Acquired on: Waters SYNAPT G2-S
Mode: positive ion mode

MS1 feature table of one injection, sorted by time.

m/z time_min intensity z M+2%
262.859 0.37 3.6e2 - -
207.986 0.43 1.6e2 - -
123.056 0.76 1.6e3 - -
173.092 0.76 1.1e3 - -
227.103 0.84 1.7e3 - -
186.077 0.84 1.7e3 - -
253.079 0.84 1.6e3 - -
274.092 0.84 1.5e3 - -
262.888 0.84 1.5e3 - -
146.118 0.84 1.4e3 - -
110.061 0.84 1.1e3 - -
183.085 0.84 1.1e3 - -
191.045 0.84 1.1e3 - -
147.077 0.84 1.0e3 - -
272.125 0.90 1.6e3 - -
155.046 0.90 1.4e3 - -
173.056 0.90 1.3e3 - -
154.061 0.90 1.1e3 - -
230.081 0.98 1.3e3 - -
186.992 0.98 1.2e3 - -
354.130 0.98 8.6e2 - -
145.967 0.98 8.2e2 - -
170.062 0.98 7.4e2 - -
131.951 0.98 6.6e2 - -
155.951 0.98 5.2e2 - -
157.967 0.98 4.0e2 - -
129.971 0.98 3.5e2 - -
197.006 1.04 1.7e3 - -
158.093 1.04 1.3e3 - -
349.140 1.04 1.3e3 - -
330.998 1.04 1.2e3 - -
311.074 1.04 1.1e3 - -
172.098 1.04 9.6e2 - -
331.129 1.04 9.2e2 - -
124.992 1.04 8.7e2 - -
261.989 1.04 7.2e2 - -
168.982 1.04 6.9e2 - -
199.961 1.04 6.8e2 - -
140.987 1.04 5.8e2 - -
322.077 1.10 1.7e3 - -
353.084 1.10 1.3e3 - -
170.043 1.10 7.5e2 - -
271.108 1.10 7.1e2 - -
273.975 1.10 6.2e2 - -
268.971 1.18 1.5e3 - -
169.098 1.18 1.4e3 - -
325.054 1.18 1.3e3 - -
181.097 1.18 1.2e3 - -
184.098 1.18 1.0e3 - -
198.075 1.18 9.6e2 - -
211.108 1.18 8.3e2 - -
119.017 1.18 7.6e2 - -
148.062 1.18 4.2e2 - -
269.111 1.23 1.6e3 - -
366.177 1.23 8.1e2 - -
260.058 1.31 1.7e3 - -
151.062 1.31 1.4e3 - -
269.161 1.31 8.9e2 - -
110.010 1.31 4.2e2 - -
112.956 1.31 3.8e2 - -
177.958 1.31 3.8e2 - -
143.083 1.37 1.4e3 - -
108.045 1.37 1.2e3 - -
234.043 1.37 9.8e2 - -
185.092 1.37 9.2e2 - -
143.002 1.37 7.7e2 - -
193.931 1.37 4.8e2 - -
164.931 1.37 3.7e2 - -
153.912 1.37 3.5e2 - -
197.902 1.37 2.5e2 - -
190.017 1.45 1.6e3 - -
235.049 1.45 1.1e3 - -
189.044 1.45 1.0e3 - -
140.082 1.45 8.1e2 - -
234.086 1.45 6.3e2 - -
167.087 1.45 5.0e2 - -
189.013 1.45 4.0e2 - -
118.921 1.45 2.8e2 - -
389.817 1.45 2.7e2 - -
232.064 1.51 1.5e3 - -
186.057 1.51 1.1e3 - -
136.049 1.51 6.8e2 - -
157.098 1.51 6.5e2 - -
182.997 1.51 5.1e2 - -
130.967 1.51 4.3e2 - -
209.939 1.51 3.3e2 - -
222.079 1.56 1.7e3 - -
147.048 1.56 1.5e3 - -
195.912 1.56 1.4e3 - -
341.047 1.56 1.2e3 - -
159.066 1.56 1.2e3 - -
190.934 1.56 8.7e2 - -
151.923 1.56 6.2e2 - -
218.928 1.56 5.6e2 - -
268.910 1.56 5.3e2 - -
223.908 1.56 4.5e2 - -
158.962 1.56 4.2e2 - -
117.935 1.56 3.9e2 - -
209.928 1.56 3.8e2 - -
289.089 1.64 9.5e2 - -
